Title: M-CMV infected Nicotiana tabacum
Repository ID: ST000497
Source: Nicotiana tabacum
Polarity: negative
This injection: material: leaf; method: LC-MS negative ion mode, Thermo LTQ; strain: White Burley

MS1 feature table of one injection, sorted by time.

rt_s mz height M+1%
180 303.2 1.4e3 34
180 461.3 7.8e2 45
180 366.3 3.5e3 -
180 291.3 6.3e2 -
180 353.2 5.5e2 -
181 887.4 3.8e3 57
181 425.1 7.2e2 -
181 443.4 5.5e2 -
181 569.4 5.2e2 -
181 716.2 4.5e3 37
181 265.1 5.4e2 -
182 227.2 3.0e3 -
182 205.2 1.2e3 -
182 341.2 1.0e3 -
182 481.2 7.3e2 -
182 193.0 2.3e3 -
182 177.1 1.6e3 -
182 621.2 1.2e3 -
182 397.1 1.1e3 34
182 441.3 1.1e3 -
182 287.0 8.3e2 -
182 438.2 6.5e2 -
182 768.4 5.3e2 -
183 700.4 2.0e3 64
183 375.2 9.8e2 -
183 222.2 8.4e2 -
183 444.4 5.9e2 -
183 272.9 5.6e2 -
183 836.4 2.4e3 -
183 357.3 1.8e3 32
183 448.9 1.1e3 -
183 420.3 7.6e2 -
183 561.0 5.5e2 -
183 638.4 5.1e2 -
184 467.3 8.6e2 -
184 820.0 6.3e2 71
184 408.8 5.1e2 -
184 485.3 4.4e3 38
184 413.1 3.7e3 21
184 372.2 3.0e3 33
184 396.1 1.7e3 -
184 197.1 1.0e3 -
184 766.7 8.7e2 -
184 867.4 6.2e2 -
184 325.0 5.9e2 -
184 473.2 5.6e2 -
185 403.2 4.1e3 21
185 667.2 1.9e3 24
185 684.4 1.5e3 -
185 708.3 1.4e3 -
185 315.1 1.4e3 -
185 263.1 1.2e3 -
185 670.2 1.0e3 58
185 343.3 8.0e2 -
185 767.3 6.9e2 -
185 746.4 6.1e2 -
185 422.6 5.9e2 -
185 573.5 5.0e2 -
185 448.3 2.0e3 40
185 349.1 2.0e3 -
185 342.6 1.6e3 -
185 421.3 1.5e3 -
185 111.1 1.2e3 -
185 724.3 1.0e3 -
185 725.4 8.3e2 -
186 445.3 2.9e3 28
186 341.1 1.1e3 -
186 730.3 8.2e2 -
186 740.3 6.5e2 -
186 873.1 5.1e2 -
187 251.0 1.8e3 -
187 120.1 1.0e3 -
187 548.4 7.5e2 -
187 391.2 6.2e2 -
187 400.7 5.2e2 -
187 329.2 1.3e3 -
187 160.2 6.8e2 -
187 280.5 6.0e2 -
187 156.4 5.8e2 -
187 272.4 5.7e2 -
188 481.0 1.6e3 39
188 405.3 1.3e3 -
188 819.1 1.1e3 -
188 471.4 7.6e2 42
188 479.4 6.9e2 -
188 406.5 5.8e2 -
188 384.3 9.8e2 -
188 425.3 9.4e2 44
188 409.3 8.1e2 -
188 746.8 5.6e2 -
189 225.1 4.7e3 -
189 385.2 4.4e3 -
189 206.9 3.3e3 -
189 386.5 3.2e3 -
189 214.2 2.7e3 -
189 853.2 2.0e3 39
189 450.0 2.0e3 46
189 430.3 1.8e3 -
189 453.0 1.3e3 -
189 423.3 1.2e3 -
189 566.7 1.1e3 -
189 464.4 5.7e2 -
190 361.3 1.4e3 19
190 887.3 1.0e3 73
190 366.3 9.0e2 -
190 869.3 6.8e2 82
190 369.2 5.9e2 -
190 539.2 5.4e2 -
190 716.4 2.7e3 44
190 480.5 7.8e2 -
190 335.3 7.2e2 -
190 491.2 6.4e2 -
190 849.5 6.3e2 -
190 287.8 4.7e3 26
190 289.9 4.6e3 28
190 328.0 4.6e3 -
190 511.1 4.0e3 19
190 507.1 3.9e3 32
190 768.0 3.6e3 -
190 770.0 3.4e3 49
190 998.8 2.9e3 -
190 754.1 2.8e3 39
190 327.1 2.7e3 -
190 305.1 2.1e3 -
190 996.6 1.9e3 -
190 776.1 1.8e3 -
190 329.1 1.8e3 33
190 774.0 1.6e3 -
190 753.2 1.5e3 -
190 756.1 1.5e3 44
190 750.1 1.2e3 -
190 307.1 1.2e3 -
190 766.1 1.1e3 68
190 428.5 1.1e3 -
190 316.1 1.0e3 -
190 997.9 1.0e3 -
190 514.6 9.5e2 -
190 417.6 9.4e2 -
190 435.4 9.3e2 -
190 302.0 8.9e2 -
190 282.4 6.5e2 -
190 422.1 6.2e2 -
190 549.6 6.1e2 -
190 612.3 6.0e2 -
190 541.0 5.7e2 -
190 710.2 5.6e2 -
190 424.2 5.5e2 -
190 287.1 5.4e2 -
190 786.4 5.4e2 -
190 583.3 5.0e2 58
191 326.0 4.6e3 -
191 673.3 2.2e3 53
191 772.0 2.1e3 -
191 418.3 1.8e3 -
191 429.2 1.7e3 -
191 939.4 1.7e3 29
191 307.0 1.5e3 -
191 527.1 1.0e3 -
191 806.6 1.0e3 -
191 805.5 8.8e2 -
191 611.2 7.9e2 38
191 525.1 7.1e2 -
191 524.3 6.4e2 -
191 609.3 6.3e2 -
191 529.1 6.2e2 -
191 886.3 5.7e2 -
191 817.4 5.3e2 -
191 339.1 5.1e2 -
191 226.2 2.4e3 -
191 543.4 1.5e3 32
191 445.2 1.5e3 -
191 515.1 1.2e3 -
191 419.4 1.1e3 -
191 427.2 9.5e2 -
191 658.1 9.1e2 -
191 569.6 8.8e2 -
191 693.4 7.7e2 -
191 639.0 7.4e2 -
191 314.2 7.4e2 -
191 662.5 5.9e2 -
192 839.4 4.0e3 40
192 228.3 1.3e3 -
192 349.4 1.1e3 -
192 670.2 7.9e2 -
192 458.1 7.5e2 -
192 311.2 6.0e2 -
192 465.2 2.0e3 -
192 321.2 1.1e3 -
193 449.2 2.7e3 -
193 275.2 5.1e2 -
193 467.3 3.1e3 14
193 313.2 7.8e2 -
193 462.2 5.1e2 -
194 764.9 1.2e3 -
194 178.3 1.1e3 -
194 333.1 8.9e2 -
194 106.0 7.2e2 -
194 983.2 5.4e2 58
194 416.3 5.2e2 -
194 403.3 2.2e3 -
